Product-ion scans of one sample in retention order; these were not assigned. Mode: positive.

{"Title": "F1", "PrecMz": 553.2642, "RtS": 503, "peakList": [[116.940, 19], [162.018, 20], [205.086, 16], [216.924, 16], [226.948, 15], [226.972, 21], [229.085, 19], [242.953, 16], [266.915, 15], [283.090, 15], [288.923, 15], [327.190, 15], [327.691, 19], [356.861, 15], [377.878, 17], [413.282, 16], [418.998, 19], [419.184, 62], [439.782, 16], [442.784, 19], [453.515, 15], [457.274, 19], [465.233, 15], [474.474, 15], [492.463, 24], [504.322, 16], [518.345, 19], [523.278, 16], [527.982, 19], [530.258, 15], [533.285, 25], [540.962, 17], [546.359, 15], [548.478, 23], [550.615, 20], [551.353, 100]]}

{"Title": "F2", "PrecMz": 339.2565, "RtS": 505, "peakList": [[150.035, 96], [168.060, 66], [200.067, 70], [203.059, 77], [214.215, 81], [235.171, 72], [235.210, 87], [237.919, 74], [238.011, 81], [247.040, 68], [263.083, 87], [281.869, 66], [300.876, 75], [321.306, 68], [337.191, 79], [337.241, 100]]}

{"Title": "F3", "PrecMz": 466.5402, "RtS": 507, "peakList": [[101.115, 46], [120.991, 37], [164.025, 35], [167.065, 54], [210.078, 38], [212.082, 34], [221.180, 35], [242.283, 38], [242.915, 33], [305.226, 34], [308.671, 36], [329.061, 36], [332.053, 47], [332.956, 46], [341.818, 36], [361.069, 31], [373.703, 38], [379.090, 39], [380.199, 38], [384.218, 33], [389.204, 37], [407.793, 52], [424.975, 39], [426.326, 41], [428.037, 45], [431.772, 36], [459.306, 34], [462.464, 33], [463.279, 87], [463.782, 100], [463.980, 58], [464.237, 38], [464.285, 65], [464.722, 40]]}

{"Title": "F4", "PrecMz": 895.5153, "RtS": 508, "peakList": [[189.080, 100], [226.949, 87], [259.958, 96], [319.058, 94], [329.169, 100], [345.208, 87], [349.906, 85], [351.150, 85], [359.928, 85], [398.303, 73], [422.869, 79], [454.859, 77], [463.054, 77], [474.955, 73], [478.200, 73], [494.288, 81], [537.615, 96], [553.266, 79], [622.850, 85], [653.376, 73], [654.383, 77], [685.637, 92], [687.164, 83], [709.755, 73], [711.867, 73], [765.981, 87], [784.974, 73], [786.419, 75], [802.705, 92], [816.728, 100], [827.754, 87], [892.516, 83], [892.801, 79]]}

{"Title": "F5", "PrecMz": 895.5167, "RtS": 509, "peakList": [[116.074, 31], [158.014, 30], [200.951, 28], [216.917, 56], [226.945, 100], [243.933, 39], [265.961, 37], [272.935, 25], [273.152, 27], [283.964, 33], [343.225, 31], [347.189, 32], [355.099, 27], [429.107, 27], [430.837, 26], [498.890, 25], [526.331, 29], [532.803, 41], [559.400, 35], [561.426, 27], [566.886, 28], [603.853, 29], [607.890, 29], [648.804, 27], [649.387, 25], [693.097, 27], [696.870, 31], [706.459, 27], [721.425, 30], [724.035, 27], [758.802, 49], [779.556, 26], [891.546, 39], [891.652, 27], [892.541, 32], [893.394, 29]]}

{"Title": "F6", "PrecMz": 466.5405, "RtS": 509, "peakList": [[214.249, 88], [265.165, 74], [265.967, 79], [315.997, 69], [345.067, 90], [391.228, 62], [391.862, 100], [457.809, 64], [463.301, 52], [463.778, 64], [464.290, 57], [464.323, 55], [464.785, 67]]}

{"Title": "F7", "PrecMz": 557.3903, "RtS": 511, "peakList": [[169.064, 42], [187.051, 61], [189.112, 60], [207.104, 83], [208.104, 70], [209.107, 89], [226.941, 51], [243.936, 46], [288.914, 58], [319.181, 33], [319.281, 48], [320.193, 46], [333.245, 57], [349.204, 57], [363.865, 43], [373.273, 49], [374.263, 70], [375.274, 43], [407.909, 52], [419.236, 100], [420.253, 46], [445.297, 60], [451.309, 52], [457.188, 46], [469.211, 54], [496.600, 47], [531.187, 51], [539.357, 33], [541.368, 45], [554.384, 48], [555.274, 57], [555.355, 45]]}

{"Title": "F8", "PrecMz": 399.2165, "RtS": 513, "peakList": [[139.151, 36], [156.141, 32], [179.145, 29], [180.079, 30], [189.165, 30], [191.093, 29], [199.071, 46], [269.157, 29], [285.930, 29], [296.146, 30], [300.236, 32], [324.681, 36], [336.288, 31], [338.130, 55], [339.137, 29], [341.097, 33], [347.134, 60], [355.253, 75], [356.135, 98], [359.138, 50], [363.199, 33], [364.351, 40], [365.143, 100], [365.357, 56], [368.149, 30], [373.266, 53], [377.141, 31], [379.151, 29], [381.321, 30], [392.371, 37], [397.175, 42], [397.224, 85], [397.252, 48]]}

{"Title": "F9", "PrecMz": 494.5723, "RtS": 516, "peakList": [[131.086, 36], [133.083, 37], [140.959, 34], [169.026, 48], [174.086, 37], [184.061, 37], [191.069, 41], [226.948, 59], [242.289, 41], [247.920, 35], [249.194, 37], [270.317, 33], [283.201, 39], [287.163, 41], [288.927, 100], [303.941, 34], [311.169, 36], [327.194, 33], [329.946, 44], [343.093, 34], [357.903, 36], [357.952, 44], [358.868, 56], [362.927, 71], [417.159, 45], [418.872, 34], [426.988, 45], [445.179, 36], [449.949, 58], [456.291, 35], [463.213, 33], [463.282, 88], [474.270, 40], [482.043, 38], [488.175, 56], [492.293, 33]]}

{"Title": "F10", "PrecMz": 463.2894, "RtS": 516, "peakList": [[219.087, 49], [226.945, 100], [240.267, 47], [241.868, 50], [242.292, 45], [285.039, 49], [327.928, 46], [378.106, 49], [389.267, 46], [391.278, 58], [393.200, 64], [395.128, 68], [407.215, 58], [422.223, 72], [427.058, 54], [452.300, 51], [460.335, 49], [461.322, 41]]}

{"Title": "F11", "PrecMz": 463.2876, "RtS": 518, "peakList": [[246.974, 79], [270.317, 59], [306.898, 65], [316.660, 75], [327.940, 57], [348.337, 100], [419.227, 84], [425.263, 64], [426.684, 70], [438.815, 68], [460.297, 79], [461.313, 46], [461.395, 71]]}

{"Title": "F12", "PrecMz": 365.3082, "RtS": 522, "peakList": [[158.965, 20], [226.947, 40], [227.950, 21], [228.958, 21], [252.054, 22], [270.914, 21], [282.905, 18], [318.901, 20], [321.109, 23], [322.048, 19], [323.113, 27], [327.229, 27], [330.745, 20], [343.196, 31], [345.360, 25], [362.697, 23], [363.115, 31], [363.169, 100], [363.222, 18], [363.296, 21]]}

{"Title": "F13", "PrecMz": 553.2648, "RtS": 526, "peakList": [[162.908, 12], [163.147, 12], [190.156, 12], [207.105, 25], [223.064, 17], [281.049, 18], [282.051, 11], [285.109, 11], [285.728, 12], [295.189, 41], [297.082, 12], [301.208, 100], [304.110, 11], [313.202, 17], [326.269, 15], [351.289, 11], [355.078, 19], [357.064, 17], [373.098, 17], [377.978, 12], [404.340, 11], [404.823, 15], [404.836, 11], [413.345, 18], [414.362, 12], [419.236, 16], [425.217, 12], [451.965, 14], [489.768, 12], [499.378, 13], [513.255, 12], [518.401, 27], [550.385, 13], [551.351, 37], [551.415, 23], [551.628, 14]]}

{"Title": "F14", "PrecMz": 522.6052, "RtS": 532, "peakList": [[126.895, 79], [166.086, 81], [203.119, 100], [207.075, 79], [219.110, 86], [226.942, 68], [272.140, 79], [341.274, 77], [348.158, 67], [373.803, 68], [403.212, 81], [443.458, 68], [462.185, 67], [476.179, 67], [480.863, 61], [483.302, 61], [485.299, 61]]}

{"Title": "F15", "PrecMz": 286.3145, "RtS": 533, "peakList": [[126.061, 16], [144.105, 17], [180.860, 15], [201.186, 13], [206.197, 14], [209.187, 15], [212.889, 23], [217.115, 13], [220.932, 33], [222.975, 13], [225.906, 16], [236.298, 16], [239.195, 15], [241.887, 15], [247.961, 17], [249.260, 14], [261.083, 19], [268.296, 23], [276.092, 22], [284.254, 16], [284.295, 100], [284.330, 18]]}

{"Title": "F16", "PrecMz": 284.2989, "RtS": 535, "peakList": [[97.115, 2], [109.100, 2], [121.103, 4], [136.992, 2], [138.852, 2], [150.064, 2], [153.130, 2], [157.081, 2], [163.109, 2], [163.150, 2], [164.207, 2], [167.189, 2], [175.148, 1], [176.225, 2], [177.162, 2], [191.177, 2], [209.189, 1], [217.086, 2], [223.097, 3], [224.279, 2], [225.123, 2], [234.137, 2], [239.235, 2], [242.249, 2], [247.243, 3], [265.253, 2], [266.270, 2], [268.131, 3], [282.273, 1], [284.295, 100]]}

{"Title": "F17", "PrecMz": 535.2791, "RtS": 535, "peakList": [[114.954, 7], [136.084, 8], [165.014, 6], [203.125, 5], [210.114, 6], [227.101, 6], [231.780, 7], [236.972, 6], [251.124, 5], [311.929, 6], [350.857, 5], [371.227, 6], [401.804, 6], [401.931, 7], [406.217, 5], [434.237, 7], [435.257, 5], [436.263, 5], [447.213, 17], [447.278, 6], [460.216, 6], [462.215, 6], [506.223, 5], [507.214, 6], [507.282, 10], [508.240, 5], [508.271, 7], [508.309, 6], [515.246, 5], [520.238, 8], [523.242, 7], [532.493, 6], [533.248, 10], [533.316, 7], [533.504, 6], [535.271, 100]]}

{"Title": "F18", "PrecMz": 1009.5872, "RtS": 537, "peakList": [[226.944, 100], [265.967, 69], [272.141, 66], [327.228, 55], [342.227, 54], [362.932, 52], [379.039, 58], [381.356, 55], [427.284, 63], [472.320, 72], [531.770, 67], [601.182, 52], [603.835, 55], [607.102, 61], [643.276, 58], [667.328, 54], [675.291, 40], [676.288, 60], [727.028, 55], [789.414, 52], [826.901, 52], [907.335, 61], [1006.972, 58]]}

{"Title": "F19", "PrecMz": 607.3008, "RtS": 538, "peakList": [[90.978, 6], [157.098, 6], [191.144, 6], [255.285, 7], [277.085, 5], [286.813, 5], [299.196, 5], [300.154, 5], [310.924, 6], [311.159, 5], [327.222, 21], [336.855, 5], [336.914, 6], [355.180, 5], [362.920, 6], [463.197, 5], [469.291, 6], [470.948, 5], [473.881, 5], [489.329, 6], [491.268, 5], [530.525, 8], [533.255, 11], [534.300, 6], [535.275, 8], [539.076, 5], [539.312, 6], [540.871, 6], [541.284, 6], [550.250, 6], [583.884, 5], [604.362, 6], [604.487, 6], [605.416, 8], [605.451, 14], [607.292, 100]]}

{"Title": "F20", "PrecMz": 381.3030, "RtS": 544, "peakList": [[99.074, 28], [109.100, 100], [122.097, 31], [141.091, 33], [158.962, 26], [189.164, 30], [203.062, 32], [215.020, 28], [224.926, 24], [226.963, 26], [240.101, 30], [301.185, 28], [323.177, 30], [334.124, 32], [335.865, 28], [337.289, 24], [338.149, 24], [339.173, 24], [372.250, 29], [379.201, 27], [379.273, 28]]}

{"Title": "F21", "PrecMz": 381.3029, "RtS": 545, "peakList": [[105.072, 18], [109.100, 100], [110.105, 51], [117.076, 30], [127.108, 21], [133.104, 24], [165.123, 19], [166.089, 23], [173.113, 19], [175.950, 23], [221.192, 25], [223.043, 23], [226.952, 29], [235.210, 27], [245.946, 22], [301.970, 19], [315.916, 21], [316.228, 21], [336.964, 18], [337.874, 26], [339.177, 52], [341.167, 24], [343.257, 19], [347.038, 20], [347.305, 20], [347.698, 24], [365.341, 43], [366.340, 24], [378.296, 24], [379.152, 19], [379.185, 16], [379.253, 28], [379.280, 18]]}

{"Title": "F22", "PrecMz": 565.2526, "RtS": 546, "peakList": [[158.964, 8], [173.076, 7], [212.111, 7], [224.926, 7], [226.954, 12], [237.150, 8], [252.880, 10], [267.157, 8], [294.843, 6], [338.277, 6], [359.970, 6], [362.921, 6], [382.157, 7], [395.223, 7], [421.211, 8], [427.329, 8], [430.910, 7], [434.253, 7], [435.199, 7], [452.218, 15], [453.223, 14], [463.188, 11], [476.283, 7], [479.185, 6], [480.218, 7], [488.219, 11], [493.256, 13], [495.232, 6], [503.235, 16], [504.246, 13], [521.253, 8], [522.251, 22], [530.789, 7], [537.244, 8], [538.227, 7], [565.245, 100]]}

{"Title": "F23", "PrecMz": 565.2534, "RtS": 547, "peakList": [[158.964, 26], [173.071, 22], [209.110, 22], [215.087, 21], [226.949, 60], [285.062, 21], [289.177, 25], [298.126, 24], [299.195, 22], [300.988, 22], [362.924, 70], [377.367, 23], [397.196, 22], [420.230, 44], [429.158, 31], [430.915, 27], [446.183, 23], [450.240, 25], [452.218, 67], [464.187, 22], [475.240, 39], [476.229, 27], [477.205, 31], [488.221, 38], [493.256, 25], [497.054, 23], [503.242, 100], [504.243, 94], [507.227, 23], [521.250, 72], [522.258, 48], [538.248, 24], [549.331, 27], [562.331, 24], [562.388, 27], [563.397, 84]]}

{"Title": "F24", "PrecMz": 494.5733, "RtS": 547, "peakList": [[107.070, 35], [162.908, 33], [197.955, 33], [226.947, 100], [243.288, 33], [270.312, 36], [271.114, 37], [271.317, 30], [288.921, 37], [380.801, 30], [423.341, 25], [424.352, 83], [438.356, 33], [453.786, 26], [455.128, 42], [457.105, 53], [464.267, 36], [470.243, 32], [481.204, 29], [491.258, 30], [491.293, 43], [491.326, 30], [492.317, 59], [492.549, 28]]}

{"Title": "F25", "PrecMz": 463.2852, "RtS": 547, "peakList": [[111.109, 37], [170.065, 46], [242.279, 41], [256.909, 30], [291.058, 31], [297.102, 58], [315.849, 32], [323.152, 33], [354.212, 32], [390.297, 34], [401.946, 34], [421.301, 33], [445.373, 26], [461.218, 58], [461.329, 35], [463.292, 100]]}

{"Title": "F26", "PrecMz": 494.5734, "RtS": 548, "peakList": [[158.972, 27], [163.106, 19], [185.132, 21], [208.141, 27], [210.073, 20], [220.930, 25], [222.131, 23], [226.949, 100], [288.921, 73], [294.933, 23], [303.025, 18], [310.902, 23], [352.988, 18], [354.298, 18], [395.164, 25], [395.377, 23], [417.955, 18], [426.729, 21], [427.314, 19], [430.912, 18], [449.316, 27], [453.765, 18], [463.270, 81], [470.804, 19], [471.832, 22], [481.252, 18], [483.380, 25], [490.464, 18], [491.283, 18], [491.317, 23], [492.170, 21], [492.260, 19], [492.295, 21], [492.329, 28], [492.547, 34]]}

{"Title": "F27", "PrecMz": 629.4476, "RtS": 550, "peakList": [[207.098, 8], [213.083, 7], [220.934, 9], [226.944, 7], [288.907, 6], [320.204, 6], [329.841, 9], [335.245, 7], [356.917, 7], [362.913, 7], [382.951, 7], [391.221, 8], [445.323, 24], [446.330, 6], [454.494, 7], [495.856, 8], [541.355, 6], [553.261, 6], [563.428, 8], [587.244, 6], [624.291, 6], [625.864, 9], [626.018, 7], [626.367, 7], [627.383, 15], [627.401, 12], [629.439, 100]]}

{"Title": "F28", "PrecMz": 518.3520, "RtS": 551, "peakList": [[129.997, 73], [169.059, 79], [221.059, 61], [250.080, 61], [253.057, 55], [270.319, 79], [276.089, 71], [287.122, 65], [288.923, 62], [289.180, 53], [372.703, 58], [382.830, 71], [447.238, 58], [453.125, 53], [485.299, 91], [485.794, 82], [503.299, 38], [515.338, 100]]}

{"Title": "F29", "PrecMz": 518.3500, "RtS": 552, "peakList": [[161.117, 43], [174.090, 62], [174.937, 56], [221.118, 70], [243.940, 44], [247.236, 50], [270.311, 49], [276.081, 55], [315.244, 55], [315.845, 49], [382.305, 54], [385.237, 38], [385.827, 56], [414.824, 49], [449.320, 44], [501.331, 46], [501.398, 44], [516.262, 50], [518.344, 100]]}

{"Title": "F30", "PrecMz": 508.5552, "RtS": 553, "peakList": [[123.119, 47], [155.995, 34], [158.959, 39], [183.096, 43], [235.820, 35], [251.129, 42], [256.259, 100], [262.876, 38], [282.319, 35], [284.292, 25], [285.290, 34], [288.916, 29], [290.199, 37], [298.324, 31], [306.876, 29], [310.169, 36], [311.291, 38], [345.985, 39], [374.838, 29], [382.300, 29], [387.815, 29], [398.176, 29], [422.217, 39], [424.687, 36], [441.185, 39], [441.302, 37], [442.863, 57], [443.240, 31], [448.834, 29], [467.140, 29], [475.301, 64], [476.291, 43], [496.334, 38], [505.345, 44], [505.474, 30], [506.553, 32]]}

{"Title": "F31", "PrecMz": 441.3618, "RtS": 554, "peakList": [[142.133, 71], [155.818, 78], [171.138, 56], [199.139, 53], [206.119, 60], [218.869, 57], [223.001, 74], [227.133, 72], [247.237, 54], [272.140, 53], [301.914, 65], [304.986, 75], [306.882, 51], [308.884, 100], [315.661, 69], [320.246, 82], [356.102, 51], [375.722, 59], [382.235, 59], [385.252, 65], [388.223, 51], [390.210, 71], [397.362, 62], [399.289, 84], [400.105, 51], [400.280, 57], [406.214, 77], [406.243, 66], [408.231, 62], [415.996, 59], [421.364, 57], [438.252, 69], [438.333, 82], [439.214, 63], [439.244, 54], [439.307, 50]]}

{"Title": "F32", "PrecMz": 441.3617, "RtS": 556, "peakList": [[158.957, 2], [165.090, 2], [178.007, 3], [205.192, 2], [209.119, 2], [210.136, 2], [229.100, 3], [252.927, 3], [296.297, 2], [303.931, 2], [304.861, 2], [306.899, 2], [311.963, 2], [324.170, 2], [327.212, 3], [345.978, 2], [368.291, 2], [371.069, 2], [371.142, 2], [373.184, 2], [373.842, 2], [379.722, 3], [382.193, 2], [397.276, 2], [402.326, 3], [403.320, 2], [403.724, 3], [406.227, 2], [408.429, 2], [413.383, 2], [422.412, 3], [438.236, 4], [439.240, 2], [439.303, 2], [439.340, 2], [441.355, 100]]}

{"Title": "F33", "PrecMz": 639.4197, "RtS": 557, "peakList": [[135.000, 52], [213.069, 46], [226.952, 76], [249.141, 58], [296.907, 53], [357.165, 59], [373.111, 47], [385.229, 49], [395.880, 48], [416.882, 65], [421.241, 61], [425.459, 53], [478.844, 46], [494.310, 58], [495.249, 48], [506.769, 51], [513.255, 45], [514.089, 48], [522.198, 46], [541.268, 58], [551.333, 57], [569.306, 90], [573.311, 54], [583.281, 46], [584.545, 46], [588.986, 54], [591.305, 61], [593.394, 59], [605.449, 51], [620.790, 52], [635.458, 61], [636.417, 100], [637.197, 57], [637.378, 53], [637.420, 47], [637.916, 51]]}

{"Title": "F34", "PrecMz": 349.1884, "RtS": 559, "peakList": [[243.120, 54], [280.887, 62], [308.258, 50], [314.156, 61], [320.969, 74], [347.167, 100], [347.255, 37], [347.311, 66]]}

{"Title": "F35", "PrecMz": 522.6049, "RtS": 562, "peakList": [[116.113, 67], [141.162, 57], [184.889, 77], [214.061, 43], [216.918, 46], [250.106, 43], [260.922, 43], [270.320, 72], [295.236, 45], [302.170, 63], [310.313, 45], [320.863, 47], [322.866, 41], [381.831, 41], [387.275, 45], [429.261, 44], [430.788, 53], [432.186, 56], [437.286, 41], [441.704, 40], [442.763, 42], [444.717, 41], [454.843, 43], [456.836, 47], [474.374, 41], [482.288, 45], [486.769, 57], [490.310, 46], [500.481, 55], [503.299, 43], [519.030, 48], [519.317, 41], [520.330, 42], [520.489, 40], [520.569, 100]]}

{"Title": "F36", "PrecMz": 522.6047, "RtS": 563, "peakList": [[119.085, 39], [168.062, 43], [183.074, 40], [191.088, 38], [221.121, 44], [270.314, 100], [303.268, 35], [320.862, 62], [341.196, 35], [355.227, 41], [370.260, 33], [373.203, 33], [385.233, 37], [385.260, 41], [386.233, 36], [388.846, 49], [391.859, 36], [417.272, 35], [441.177, 34], [445.321, 40], [448.333, 59], [456.286, 36], [473.829, 40], [485.285, 42], [504.522, 33], [506.522, 34], [518.150, 44], [519.251, 35], [519.812, 37], [520.086, 33], [520.249, 35], [520.531, 42], [520.576, 55]]}

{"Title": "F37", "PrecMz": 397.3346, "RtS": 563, "peakList": [[123.935, 71], [211.086, 65], [237.094, 86], [242.819, 88], [269.046, 72], [297.689, 88], [318.212, 62], [330.951, 60], [354.803, 100], [393.211, 64], [394.210, 79], [395.209, 57]]}

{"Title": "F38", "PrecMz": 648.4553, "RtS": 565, "peakList": [[159.017, 38], [162.936, 35], [185.134, 54], [203.144, 39], [206.093, 39], [207.097, 39], [209.133, 46], [222.066, 36], [222.143, 39], [226.950, 100], [227.121, 37], [229.129, 53], [242.004, 35], [248.822, 36], [306.889, 36], [313.148, 39], [319.157, 36], [327.171, 42], [335.689, 37], [337.139, 38], [354.323, 38], [367.702, 39], [372.111, 49], [377.065, 36], [381.375, 37], [447.909, 76], [475.266, 36], [522.344, 47], [562.266, 40], [579.925, 34], [583.857, 53], [585.917, 37], [598.271, 52], [633.219, 39], [633.554, 45], [641.418, 43]]}

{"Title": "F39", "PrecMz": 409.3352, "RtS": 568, "peakList": [[168.067, 37], [183.139, 38], [190.162, 42], [201.085, 57], [214.105, 50], [241.160, 37], [252.991, 37], [271.124, 37], [275.120, 38], [341.808, 33], [363.175, 48], [366.285, 40], [369.797, 35], [370.249, 41], [371.166, 41], [375.214, 47], [375.283, 34], [381.236, 38], [391.320, 43], [404.284, 35], [406.203, 47], [406.444, 36], [406.721, 100], [407.139, 38], [407.187, 40], [407.197, 60], [407.243, 29], [407.314, 74]]}

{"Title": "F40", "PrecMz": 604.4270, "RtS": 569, "peakList": [[137.089, 49], [147.186, 51], [158.967, 100], [184.894, 49], [198.101, 49], [224.878, 49], [226.952, 65], [227.119, 51], [250.003, 70], [254.138, 46], [255.145, 53], [262.918, 73], [265.962, 47], [271.127, 63], [274.127, 54], [282.166, 49], [324.944, 54], [327.914, 47], [334.171, 56], [336.919, 50], [386.242, 69], [401.938, 83], [405.774, 54], [435.140, 56], [469.967, 64], [472.299, 59], [472.888, 49], [534.459, 56], [543.316, 67], [564.799, 68], [570.237, 47], [574.356, 63], [600.933, 49], [601.360, 60], [601.448, 53], [602.447, 51]]}

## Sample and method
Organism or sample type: Cyanobacteria
Instrument: maXis
Preparation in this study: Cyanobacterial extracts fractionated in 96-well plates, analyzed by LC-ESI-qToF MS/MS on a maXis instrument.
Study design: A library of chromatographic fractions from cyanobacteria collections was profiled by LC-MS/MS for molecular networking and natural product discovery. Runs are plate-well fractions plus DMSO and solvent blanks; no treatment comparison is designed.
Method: LC-ESI-qToF MS/MS, maXis
Dataset: Cyanobacteria
Accession: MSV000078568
